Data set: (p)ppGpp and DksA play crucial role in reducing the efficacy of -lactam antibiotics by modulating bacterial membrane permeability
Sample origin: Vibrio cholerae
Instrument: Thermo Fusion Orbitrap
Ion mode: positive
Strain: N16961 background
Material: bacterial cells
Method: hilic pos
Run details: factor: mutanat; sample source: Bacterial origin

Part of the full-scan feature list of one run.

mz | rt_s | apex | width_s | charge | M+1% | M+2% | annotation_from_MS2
130.159 | 194 | 9.5e4 | 7 | - | - | - |
256.238 | 194 | 8.9e4 | 7 | - | - | - | C14H30N3O+
221.170 | 197 | 4.8e5 | 9 | 2 | 22 | - |
441.332 | 197 | 2.6e5 | 9 | 1 | 27 | - |
171.149 | 210 | 6.8e4 | 124 | 1 | 11 | - | C9H19N2O+
202.180 | 212 | 2.1e7 | 11 | 1 | 10 | 1 |
269.088 | 212 | 2.4e5 | 25 | 1 | 13 | - |
439.330 | 212 | 1.8e5 | 9 | 1 | 25 | 35 |
246.243 | 213 | 8.5e4 | 12 | 1 | 18 | - |
203.177 | 213 | 7.2e4 | 11 | 1 | 12 | - |
307.044 | 215 | 6.0e5 | 23 | 1 | 10 | 7 |
137.046 | 215 | 3.7e5 | 25 | 1 | 6 | - |
191.016 | 224 | 1.0e5 | 11 | - | - | - |
174.039 | 227 | 1.5e5 | 25 | 1 | 6 | - |
303.106 | 227 | 1.2e5 | 23 | 1 | 12 | - |
183.063 | 227 | 7.4e4 | 25 | - | - | - | C5H7N6O2+
302.196 | 229 | 2.3e6 | 12 | 1 | 16 | 1 |
190.013 | 229 | 1.8e6 | 25 | - | - | - |
152.057 | 231 | 3.2e6 | 23 | 1 | 6 | - |
192.011 | 231 | 1.5e5 | 23 | 1 | 7 | - |
227.968 | 231 | 1.3e5 | 23 | 1 | 6 | 17 |
341.062 | 233 | 2.0e5 | 21 | 1 | 11 | 8 |
304.300 | 243 | 1.1e5 | 7 | - | - | - |
139.050 | 247 | 2.9e5 | 9 | 1 | 7 | - | Urocanic acid, C6H6N2O2 [M+H]+
80.050 | 249 | 1.3e5 | 365 | 1 | 7 | - | C5H6N+
112.896 | 252 | 2.9e5 | 170 | - | - | - |
114.893 | 254 | 1.0e5 | 170 | - | - | - |
251.185 | 254 | 8.6e4 | 342 | - | - | - | C12H27O5+
233.175 | 256 | 2.1e5 | 367 | - | - | - | C12H25O4+
150.113 | 261 | 1.1e6 | 11 | 1 | 7 | 1 |
202.180 | 261 | 8.9e4 | 23 | - | - | - | 4-Hydroxy-1-(2-hydroxyethyl)-2,2,6,6-tetramethylpiperidine, C11H23NO2 [M+H]+
194.946 | 266 | 7.7e4 | 14 | - | - | - |
166.086 | 279 | 4.3e5 | 28 | 1 | 11 | - | C9H12NO2+
120.081 | 279 | 1.1e5 | 28 | 1 | 11 | - |
239.106 | 279 | 7.1e4 | 18 | 1 | 9 | - |
132.102 | 286 | 6.1e5 | 39 | 1 | 8 | - |
86.097 | 286 | 1.3e5 | 39 | - | - | - |
360.213 | 295 | 1.1e5 | 12 | 1 | 17 | - | C16H30N3O6+
284.099 | 297 | 1.0e6 | 16 | 1 | 11 | 1 | C10H14N5O5+
322.055 | 297 | 8.2e5 | 19 | 1 | 11 | 7 | C10H13KN5O5+
152.057 | 297 | 2.8e5 | 19 | 1 | 5 | - | C5H6N5O+
306.081 | 297 | 7.9e4 | 19 | - | - | - | C10H13N5NaO5+
136.062 | 300 | 1.3e5 | 94 | - | - | - | C5H6N5+
184.133 | 300 | 8.1e4 | 9 | - | - | - | C10H18NO2+
479.187 | 302 | 7.1e4 | 9 | 1 | 22 | - |
143.118 | 314 | 1.2e5 | 7 | - | - | - | C7H15N2O+
144.102 | 314 | 1.1e5 | 12 | 1 | 8 | - | C7H14NO2+
118.086 | 316 | 6.1e5 | 12 | 1 | 6 | - |
247.058 | 316 | 3.1e5 | 7 | 1 | 7 | - |
241.204 | 316 | 2.0e5 | 7 | 2 | 29 | - |
285.014 | 316 | 8.6e4 | 7 | - | - | - |
322.970 | 316 | 8.4e4 | 7 | - | - | - |
156.042 | 316 | 7.7e4 | 11 | 1 | 7 | 10 |
150.058 | 318 | 2.1e5 | 12 | 1 | 7 | - | Methionine, C5H11NO2S [M+H]+
158.154 | 320 | 1.4e6 | 7 | 1 | 11 | - |
346.197 | 323 | 9.3e4 | 9 | 1 | 16 | - |
74.097 | 325 | 1.5e5 | 11 | 1 | 6 | - |
239.106 | 329 | 7.4e4 | 9 | - | - | - | C8H18N2O4S [M+H]+
202.180 | 330 | 1.2e5 | 7 | 1 | 11 | - |
185.165 | 330 | 9.0e4 | 7 | - | - | - | C10H21N2O+
118.086 | 332 | 3.6e5 | 11 | 1 | 6 | - |
473.265 | 332 | 1.3e5 | 11 | 1 | 33 | - |
304.300 | 332 | 1.3e5 | 7 | 1 | 23 | - |
394.289 | 332 | 1.0e5 | 7 | 1 | 12 | - |
72.081 | 332 | 9.0e4 | 11 | - | - | - |
434.313 | 332 | 8.2e4 | 7 | 1 | 26 | - |
414.215 | 332 | 7.1e4 | 7 | 1 | 17 | 21 |
432.238 | 332 | 6.9e4 | 9 | 1 | 23 | - |
182.081 | 334 | 2.1e5 | 9 | 1 | 11 | - | C9H12NO3+
263.070 | 337 | 9.9e4 | 9 | - | - | - |
116.071 | 339 | 6.1e5 | 9 | 1 | 5 | - |
258.170 | 339 | 3.0e5 | 9 | 1 | 14 | - | C13H24NO4+
247.058 | 339 | 1.0e5 | 9 | - | - | - |
200.023 | 341 | 7.4e4 | 41 | 1 | 9 | - |
140.002 | 343 | 2.6e5 | 50 | 1 | 5 | - |
203.223 | 345 | 2.0e5 | 27 | 1 | 12 | - | Spermine, C10H26N4 [M+H]+
136.940 | 346 | 3.3e5 | 39 | 1 | 3 | 16 |
181.028 | 346 | 2.4e5 | 52 | 1 | 8 | - |
215.223 | 346 | 1.2e5 | 30 | - | - | - | C11H27N4+
165.051 | 346 | 9.4e4 | 55 | 1 | 15 | - |
158.012 | 346 | 7.8e4 | 50 | - | - | - |
234.917 | 346 | 7.3e4 | 30 | - | - | - |
176.875 | 350 | 6.7e4 | 25 | - | - | - |
259.092 | 353 | 6.9e4 | 9 | - | - | - |
786.164 | 355 | 8.0e4 | 9 | 1 | 29 | - |
143.082 | 357 | 1.9e5 | 9 | - | - | - |
261.145 | 357 | 1.6e5 | 11 | 1 | 14 | - |
259.165 | 359 | 1.4e5 | 9 | 1 | 12 | - | C12H23N2O4+
210.941 | 359 | 7.9e4 | 9 | - | - | - |
355.011 | 359 | 7.2e4 | 9 | 1 | 10 | 59 |
680.110 | 361 | 1.5e5 | 7 | - | - | - | C20H32N3O19P2+
718.066 | 361 | 7.4e4 | 5 | - | - | - |
560.079 | 362 | 1.4e6 | 7 | 1 | 17 | 3 | C15H24N5O14P2+
608.089 | 362 | 4.2e5 | 9 | 1 | 18 | 5 |
598.035 | 362 | 3.6e5 | 7 | 1 | 16 | 6 |
646.045 | 362 | 2.4e5 | 9 | 1 | 20 | - |
408.981 | 362 | 1.5e5 | 7 | - | - | - |
635.991 | 362 | 1.4e5 | 9 | - | - | - |
719.309 | 362 | 1.3e5 | 9 | - | - | - |
393.007 | 362 | 1.0e5 | 7 | - | - | - |
684.001 | 362 | 1.0e5 | 7 | - | - | - |
194.118 | 362 | 1.0e5 | 43 | 1 | 15 | - | C11H16NO2+
371.025 | 362 | 8.7e4 | 9 | - | - | - |
582.061 | 362 | 8.5e4 | 7 | - | - | - | C15H23N5NaO14P2+
446.937 | 362 | 7.4e4 | 5 | - | - | - |
430.963 | 362 | 6.7e4 | 5 | - | - | - |
625.115 | 362 | 6.7e4 | 7 | - | - | - |
90.055 | 364 | 3.1e5 | 7 | - | - | - |
223.972 | 364 | 3.0e5 | 9 | 1 | 7 | 16 |
755.142 | 364 | 2.7e5 | 7 | 1 | 27 | - | C22H35N4O23S+
193.118 | 364 | 2.6e5 | 7 | - | - | - | C7H17N2O4+
247.129 | 364 | 1.7e5 | 9 | - | - | - |
257.124 | 364 | 1.4e5 | 9 | 1 | 12 | - | C10H17N4O4+
207.998 | 364 | 1.3e5 | 7 | - | - | - |
757.265 | 364 | 9.2e4 | 7 | 1 | 24 | - |
285.085 | 364 | 8.3e4 | 7 | - | - | - |
148.061 | 366 | 2.8e7 | 9 | 1 | 0 | 1 | C5H9NO4 [M+H]+
130.050 | 366 | 4.3e6 | 9 | 1 | 6 | 1 |
149.064 | 366 | 1.3e6 | 9 | 1 | 2 | - |
84.045 | 366 | 7.2e5 | 7 | 1 | 4 | - |
102.055 | 366 | 6.8e5 | 9 | 1 | 5 | - |
217.118 | 366 | 3.3e5 | 7 | 1 | 8 | - | C9H17N2O4+
186.016 | 366 | 1.9e5 | 9 | - | - | - |
714.116 | 366 | 1.3e5 | 7 | - | - | - |
104.107 | 366 | 1.1e5 | 9 | - | - | - |
174.886 | 366 | 1.0e5 | 9 | - | - | - |
295.114 | 366 | 9.7e4 | 7 | - | - | - |
175.071 | 368 | 1.0e6 | 7 | 1 | 7 | - |
249.108 | 368 | 2.0e5 | 9 | 1 | 10 | - |
243.109 | 368 | 1.8e5 | 9 | 1 | 10 | - | C9H15N4O4+
584.089 | 368 | 1.7e5 | 7 | 1 | 16 | - | Uridine diphosphate glucose, C15H24N2O17P2 [M+NH4]+
287.064 | 368 | 1.6e5 | 7 | - | - | - |
300.059 | 368 | 9.3e4 | 7 | - | - | - |
231.097 | 368 | 7.7e4 | 7 | - | - | - |
605.018 | 368 | 6.9e4 | 7 | - | - | - |
405.010 | 368 | 6.6e4 | 9 | - | - | - |
381.080 | 369 | 1.8e6 | 7 | 1 | 13 | 7 |
162.076 | 369 | 5.3e5 | 7 | 1 | 6 | - |
360.150 | 369 | 1.9e5 | 9 | 1 | 16 | - |
273.048 | 369 | 1.8e5 | 7 | - | - | - |
120.066 | 369 | 1.5e5 | 11 | - | - | - | C4H10NO3+
332.075 | 369 | 1.2e5 | 11 | 1 | 12 | - |
365.106 | 369 | 1.2e5 | 7 | - | - | - |
144.066 | 369 | 7.9e4 | 7 | - | - | - |
348.071 | 371 | 1.4e6 | 11 | 1 | 12 | 1 |
235.092 | 371 | 3.3e5 | 9 | 1 | 9 | - |
247.094 | 371 | 2.9e5 | 19 | 1 | 11 | - |
217.082 | 371 | 1.9e5 | 7 | - | - | - |
386.026 | 371 | 1.7e5 | 12 | 1 | 10 | 9 |
277.103 | 371 | 1.5e5 | 7 | 1 | 10 | - |
306.130 | 371 | 6.7e4 | 9 | - | - | - |
136.062 | 373 | 4.6e5 | 16 | 1 | 5 | - | C5H6N5+
325.043 | 373 | 1.7e5 | 11 | 1 | 9 | - |
315.059 | 373 | 1.7e5 | 9 | 1 | 11 | - |
484.117 | 373 | 1.1e5 | 9 | 1 | 14 | - |
146.092 | 373 | 9.5e4 | 9 | - | - | - | 4-guanidinobutanoic acid, C5H11N3O2 [M+H]+
182.092 | 373 | 7.6e4 | 7 | - | - | - |
173.021 | 373 | 6.9e4 | 11 | - | - | - |
247.129 | 375 | 1.6e6 | 9 | 1 | 11 | - |
275.135 | 375 | 6.9e5 | 7 | 1 | 11 | - | C10H19N4O5+
203.103 | 375 | 4.1e5 | 7 | 1 | 9 | - |
245.113 | 375 | 2.9e5 | 7 | 1 | 12 | - |
217.130 | 375 | 2.6e5 | 7 | 1 | 8 | - |
233.113 | 375 | 2.0e5 | 9 | 1 | 10 | - |
285.085 | 375 | 9.7e4 | 11 | 1 | 9 | - |
204.087 | 375 | 7.7e4 | 7 | - | - | - | C8H14NO5+
292.114 | 376 | 1.0e5 | 7 | - | - | - |
147.077 | 378 | 6.2e5 | 7 | 1 | 5 | - | Glutamine, C5H10N2O3 [M+H]+
261.037 | 378 | 4.5e5 | 9 | 1 | 7 | - |
278.064 | 378 | 3.5e5 | 9 | 1 | 7 | - | C6H17NO9P+
298.993 | 378 | 2.9e5 | 11 | 1 | 7 | 6 |
336.949 | 378 | 1.9e5 | 11 | 1 | 7 | 15 |
104.071 | 378 | 1.3e5 | 11 | - | - | - |
283.019 | 378 | 8.3e4 | 11 | - | - | - |
98.984 | 378 | 7.9e4 | 11 | - | - | - |
320.975 | 378 | 7.3e4 | 12 | - | - | - |
180.087 | 378 | 6.5e4 | 11 | - | - | - |
189.124 | 380 | 8.5e5 | 9 | 1 | 8 | 1 |
364.065 | 380 | 2.1e5 | 11 | 1 | 12 | - |
324.059 | 380 | 1.9e5 | 11 | 1 | 10 | - |
122.081 | 382 | 1.1e6 | 9 | 1 | 5 | - |
613.159 | 382 | 3.3e5 | 9 | 1 | 22 | 7 |
133.061 | 382 | 7.3e4 | 9 | - | - | - |
651.115 | 382 | 6.9e4 | 7 | 1 | 26 | - |
216.063 | 384 | 5.3e5 | 7 | - | - | - |
176.103 | 384 | 2.1e5 | 7 | - | - | - | Citrulline, C6H13N3O3 [M+H]+
156.077 | 384 | 1.6e5 | 9 | 1 | 6 | 3 | histidine, C6H9N3O2 [M+H]+
254.019 | 384 | 1.4e5 | 7 | - | - | - |
214.059 | 384 | 1.0e5 | 5 | - | - | - |
274.176 | 384 | 9.5e4 | 7 | - | - | - | C12H24N3O4+
159.076 | 384 | 7.4e4 | 5 | - | - | - | C6H11N2O3+
462.220 | 385 | 2.7e5 | 7 | 1 | 20 | - |
174.896 | 387 | 2.1e5 | 27 | - | - | - |
291.130 | 387 | 1.2e5 | 7 | 1 | 13 | - | C10H19N4O6+
310.829 | 387 | 9.5e4 | 20 | - | - | - |
212.852 | 391 | 1.1e5 | 48 | - | - | - |
320.145 | 391 | 9.1e4 | 7 | - | - | - | C12H22N3O7+
216.171 | 394 | 7.8e6 | 9 | 1 | 10 | 1 | C10H22N3O2+
217.168 | 394 | 8.8e4 | 9 | 1 | 10 | - |
254.127 | 394 | 7.3e4 | 9 | - | - | - |
186.160 | 399 | 4.7e5 | 11 | 1 | 10 | - | C9H20N3O+
203.223 | 399 | 8.5e4 | 42 | - | - | - | Spermine, C10H26N4 [M+H]+
522.203 | 403 | 2.6e5 | 9 | 1 | 22 | 5 |
543.132 | 403 | 1.3e5 | 9 | 1 | 20 | - |
106.086 | 403 | 9.6e4 | 11 | - | - | - |
131.118 | 405 | 1.5e7 | 7 | 1 | 0 | - |
114.091 | 405 | 2.7e6 | 11 | 1 | 0 | - | C6H12NO+
132.121 | 405 | 8.0e5 | 9 | 1 | 3 | - |
115.095 | 405 | 1.9e5 | 11 | 1 | 4 | - |
169.074 | 405 | 1.1e5 | 7 | - | - | - |
72.081 | 405 | 8.8e4 | 11 | - | - | - |
117.102 | 408 | 8.2e5 | 11 | 1 | 6 | - | C5H13N2O+
100.076 | 408 | 6.0e5 | 9 | 1 | 6 | - | C5H10NO+
278.269 | 415 | 2.1e5 | 202 | 1 | 17 | - |
684.256 | 415 | 1.8e5 | 7 | 1 | 28 | - |
705.185 | 415 | 9.4e4 | 7 | 1 | 28 | - |
191.103 | 415 | 8.8e4 | 9 | - | - | - | 2,6-diaminopimelic acid, C7H14N2O4 [M+H]+
193.143 | 417 | 9.5e4 | 356 | - | - | - | C9H21O4+
276.261 | 419 | 2.1e5 | 204 | 1 | 8 | - |
262.246 | 419 | 8.6e4 | 190 | - | - | - |
314.787 | 426 | 1.9e5 | 11 | - | - | - |
276.832 | 426 | 8.5e4 | 11 | - | - | - |
316.786 | 426 | 7.6e4 | 9 | - | - | - |
136.940 | 428 | 8.5e6 | 9 | 1 | 2 | 14 |
234.917 | 428 | 8.1e6 | 7 | 1 | 4 | 22 |
332.894 | 428 | 5.4e6 | 7 | 1 | 6 | 29 |
176.875 | 428 | 3.5e6 | 11 | 1 | 1 | 23 |
290.884 | 428 | 1.1e6 | 7 | 1 | 5 | 28 |
430.871 | 428 | 1.0e6 | 7 | 1 | 8 | 37 |
94.930 | 428 | 8.5e5 | 11 | - | - | - |
318.879 | 428 | 7.1e5 | 7 | 1 | 5 | 28 |
372.829 | 428 | 6.9e5 | 7 | 1 | 5 | 33 |
528.848 | 428 | 4.5e5 | 7 | - | - | - |
220.902 | 428 | 4.0e5 | 7 | 1 | 4 | 19 |
470.806 | 428 | 3.5e5 | 7 | - | - | - |
122.925 | 428 | 2.9e5 | 9 | - | - | - |
330.819 | 428 | 2.5e5 | 7 | - | - | - |
313.214 | 428 | 2.3e5 | 14 | 1 | 17 | 7 |
112.896 | 428 | 2.1e5 | 18 | - | - | - |
530.846 | 428 | 1.9e5 | 7 | - | - | - |
274.852 | 428 | 1.9e5 | 9 | - | - | - |
626.825 | 428 | 1.8e5 | 5 | - | - | - |
336.890 | 428 | 1.7e5 | 7 | - | - | - |
628.804 | 428 | 1.6e5 | 7 | - | - | - |
96.928 | 428 | 1.4e5 | 11 | - | - | - |
568.783 | 428 | 1.4e5 | 7 | - | - | - |
232.842 | 428 | 1.4e5 | 11 | - | - | - |
472.804 | 428 | 1.4e5 | 7 | - | - | - |
630.784 | 428 | 1.3e5 | 7 | - | - | - |
416.856 | 428 | 1.3e5 | 7 | - | - | - |
374.809 | 428 | 1.3e5 | 7 | - | - | - |
472.786 | 428 | 1.3e5 | 7 | - | - | - |
192.907 | 428 | 1.3e5 | 7 | - | - | - |
238.913 | 428 | 1.3e5 | 7 | - | - | - |
530.828 | 428 | 1.2e5 | 7 | - | - | - |
308.850 | 428 | 1.1e5 | 7 | - | - | - |
486.838 | 428 | 1.0e5 | 7 | - | - | - |
334.874 | 428 | 1.0e5 | 7 | - | - | - |
668.740 | 428 | 9.2e4 | 7 | - | - | - |
412.765 | 428 | 8.8e4 | 9 | - | - | - |
276.868 | 428 | 8.2e4 | 7 | - | - | - |
632.763 | 428 | 7.5e4 | 7 | - | - | - |
114.893 | 428 | 7.2e4 | 18 | - | - | - |
570.763 | 428 | 6.8e4 | 7 | - | - | - |
532.807 | 428 | 6.7e4 | 7 | - | - | - |
310.847 | 428 | 6.6e4 | 7 | - | - | - |
299.198 | 430 | 1.3e5 | 14 | 1 | 16 | 6 |
414.897 | 430 | 9.0e4 | 12 | - | - | - |
316.921 | 431 | 3.3e5 | 18 | 1 | 6 | - |
218.943 | 433 | 1.2e6 | 7 | - | - | - |
160.901 | 433 | 9.0e5 | 5 | - | - | - |
300.946 | 433 | 6.4e5 | 5 | - | - | - |
120.966 | 433 | 3.3e5 | 5 | - | - | - |
78.956 | 433 | 1.9e5 | 5 | - | - | - |
220.941 | 433 | 1.9e5 | 5 | - | - | - |
162.900 | 433 | 1.4e5 | 5 | - | - | - |
274.910 | 433 | 1.3e5 | 11 | - | - | - |
202.969 | 435 | 1.3e6 | 7 | - | - | - |
144.928 | 435 | 8.1e5 | 7 | - | - | - |
242.962 | 435 | 4.8e5 | 5 | - | - | - |
308.934 | 435 | 4.5e5 | 7 | - | - | - |
390.937 | 435 | 2.9e5 | 7 | - | - | - |
270.957 | 435 | 2.7e5 | 7 | - | - | - |
204.967 | 435 | 9.5e4 | 5 | - | - | - |
168.946 | 437 | 1.3e5 | 7 | - | - | - |
520.920 | 437 | 6.5e4 | 16 | - | - | - |
128.954 | 438 | 3.4e6 | 19 | 1 | 1 | 1 |
250.949 | 438 | 7.7e5 | 18 | - | - | - |
332.952 | 438 | 4.9e5 | 16 | 1 | 6 | - |
562.930 | 438 | 4.1e5 | 16 | 1 | 12 | - |
480.927 | 438 | 3.7e5 | 16 | 1 | 8 | - |
398.924 | 438 | 3.6e5 | 18 | - | - | - |
414.955 | 438 | 2.3e5 | 16 | - | - | - |
376.942 | 438 | 1.7e5 | 16 | - | - | - |
283.224 | 438 | 1.7e5 | 19 | 1 | 19 | - |
210.957 | 438 | 1.6e5 | 19 | - | - | - |
458.945 | 438 | 1.5e5 | 16 | - | - | - |
518.966 | 438 | 1.4e5 | 16 | - | - | - |
521.929 | 438 | 1.3e5 | 12 | - | - | - |
144.985 | 438 | 1.2e5 | 16 | - | - | - |
615.912 | 438 | 1.1e5 | 5 | - | - | - |
350.919 | 438 | 9.6e4 | 16 | - | - | - |
697.915 | 438 | 9.1e4 | 7 | - | - | - |
668.894 | 438 | 9.1e4 | 14 | - | - | - |
832.900 | 438 | 9.1e4 | 9 | - | - | - |
268.915 | 438 | 8.6e4 | 9 | - | - | - |
586.891 | 438 | 8.5e4 | 16 | - | - | - |
656.913 | 438 | 8.3e4 | 12 | - | - | - |
574.911 | 438 | 8.3e4 | 11 | - | - | - |
728.915 | 438 | 7.9e4 | 14 | - | - | - |
533.909 | 438 | 7.4e4 | 14 | - | - | - |
514.925 | 438 | 7.4e4 | 14 | - | - | - |
810.918 | 438 | 7.3e4 | 14 | - | - | - |
750.897 | 438 | 7.2e4 | 7 | - | - | - |
646.912 | 438 | 6.9e4 | 16 | - | - | - |
492.908 | 438 | 6.8e4 | 12 | - | - | - |
226.988 | 440 | 3.5e6 | 16 | 1 | 4 | 1 |
644.933 | 440 | 4.6e5 | 14 | 1 | 14 | - |
726.936 | 440 | 4.4e5 | 14 | 1 | 15 | - |
550.949 | 440 | 4.4e5 | 12 | 1 | 6 | - |
808.939 | 440 | 4.2e5 | 12 | 1 | 18 | - |
509.948 | 440 | 3.9e5 | 14 | - | - | - |
496.958 | 440 | 3.4e5 | 16 | - | - | - |
632.952 | 440 | 3.2e5 | 12 | - | - | - |
297.240 | 440 | 3.1e5 | 19 | 1 | 21 | - |
622.951 | 440 | 2.6e5 | 16 | 1 | 13 | - |
578.961 | 440 | 2.3e5 | 16 | - | - | - |
540.948 | 440 | 2.3e5 | 16 | 1 | 11 | - |
685.935 | 440 | 2.1e5 | 11 | - | - | - |
468.946 | 440 | 2.0e5 | 12 | - | - | - |
278.944 | 440 | 1.8e5 | 14 | - | - | - |
442.950 | 440 | 1.8e5 | 14 | - | - | - |
603.932 | 440 | 1.5e5 | 14 | - | - | - |
490.962 | 440 | 1.4e5 | 12 | - | - | - |
212.972 | 440 | 1.4e5 | 16 | - | - | - |
849.941 | 440 | 1.2e5 | 11 | 2 | 51 | - |
715.457 | 440 | 1.1e5 | 11 | - | - | - |
633.454 | 440 | 1.1e5 | 12 | - | - | - |
738.917 | 440 | 1.0e5 | 7 | - | - | - |
756.459 | 440 | 1.0e5 | 11 | - | - | - |
950.964 | 440 | 1.0e5 | 12 | - | - | - |
678.930 | 440 | 1.0e5 | 12 | - | - | - |
592.452 | 440 | 9.7e4 | 12 | - | - | - |
760.932 | 440 | 9.7e4 | 12 | - | - | - |
666.946 | 440 | 8.7e4 | 11 | - | - | - |
267.831 | 440 | 8.6e4 | 9 | - | - | - |
551.451 | 440 | 8.5e4 | 12 | - | - | - |
270.174 | 440 | 8.5e4 | 11 | - | - | - |
584.943 | 440 | 8.0e4 | 11 | - | - | - |
707.949 | 440 | 7.9e4 | 11 | - | - | - |
510.450 | 440 | 7.8e4 | 12 | - | - | - |
820.920 | 440 | 7.8e4 | 11 | - | - | - |
779.918 | 440 | 7.6e4 | 12 | - | - | - |
748.949 | 440 | 7.3e4 | 11 | - | - | - |
742.967 | 440 | 7.2e4 | 14 | - | - | - |
596.927 | 440 | 7.1e4 | 14 | - | - | - |
543.942 | 440 | 6.8e4 | 11 | - | - | - |
842.935 | 440 | 6.7e4 | 11 | - | - | - |
625.945 | 440 | 6.7e4 | 11 | - | - | - |
104.992 | 442 | 1.4e7 | 16 | 1 | 2 | - |
172.980 | 442 | 5.5e5 | 14 | - | - | - |
591.951 | 442 | 3.3e5 | 12 | - | - | - |
673.954 | 442 | 3.3e5 | 12 | - | - | - |
714.956 | 442 | 2.8e5 | 12 | 1 | 16 | - |
755.957 | 442 | 2.6e5 | 12 | 1 | 15 | - |
796.959 | 442 | 2.5e5 | 11 | - | - | - |
539.471 | 442 | 2.4e5 | 12 | - | - | - |
90.977 | 442 | 2.2e5 | 16 | - | - | - |
837.960 | 442 | 2.0e5 | 11 | - | - | - |
890.942 | 442 | 1.9e5 | 12 | 1 | 22 | - |
498.469 | 442 | 1.9e5 | 12 | - | - | - |
704.954 | 442 | 1.7e5 | 14 | 1 | 18 | - |
360.947 | 442 | 1.7e5 | 14 | - | - | - |
736.970 | 442 | 1.5e5 | 11 | - | - | - |
767.938 | 442 | 1.4e5 | 12 | - | - | - |
531.961 | 442 | 1.4e5 | 11 | - | - | - |
660.964 | 442 | 1.1e5 | 14 | - | - | - |
674.456 | 442 | 1.1e5 | 11 | - | - | - |
777.970 | 442 | 9.8e4 | 9 | 2 | 60 | - |
240.967 | 442 | 8.4e4 | 14 | - | - | - |
789.951 | 442 | 7.8e4 | 11 | - | - | - |
830.952 | 442 | 6.9e4 | 11 | - | - | - |
879.463 | 442 | 6.8e4 | 9 | - | - | - |
838.462 | 442 | 6.8e4 | 9 | - | - | - |
268.999 | 444 | 4.3e7 | 12 | 1 | 7 | 1 |
186.995 | 444 | 2.3e7 | 14 | 1 | 4 | 1 |
351.002 | 444 | 2.1e7 | 12 | 1 | 9 | 2 |
433.005 | 444 | 1.7e7 | 12 | 1 | 11 | 2 |
515.008 | 444 | 1.2e7 | 11 | 1 | 14 | 3 |
597.011 | 444 | 7.7e6 | 11 | 1 | 15 | 3 |
679.014 | 444 | 5.2e6 | 11 | 1 | 17 | 4 |
292.960 | 444 | 4.1e6 | 16 | 1 | 6 | 2 |
538.969 | 444 | 3.8e6 | 12 | 1 | 11 | 2 |
761.017 | 444 | 3.2e6 | 9 | 1 | 19 | 5 |
254.983 | 444 | 3.2e6 | 14 | 1 | 5 | 1 |
374.963 | 444 | 3.1e6 | 14 | 1 | 8 | 2 |
620.972 | 444 | 2.9e6 | 12 | 1 | 14 | 3 |
456.966 | 444 | 2.5e6 | 14 | 1 | 10 | 2 |
702.975 | 444 | 2.5e6 | 12 | 1 | 15 | 3 |
526.988 | 444 | 1.9e6 | 9 | 1 | 7 | - |
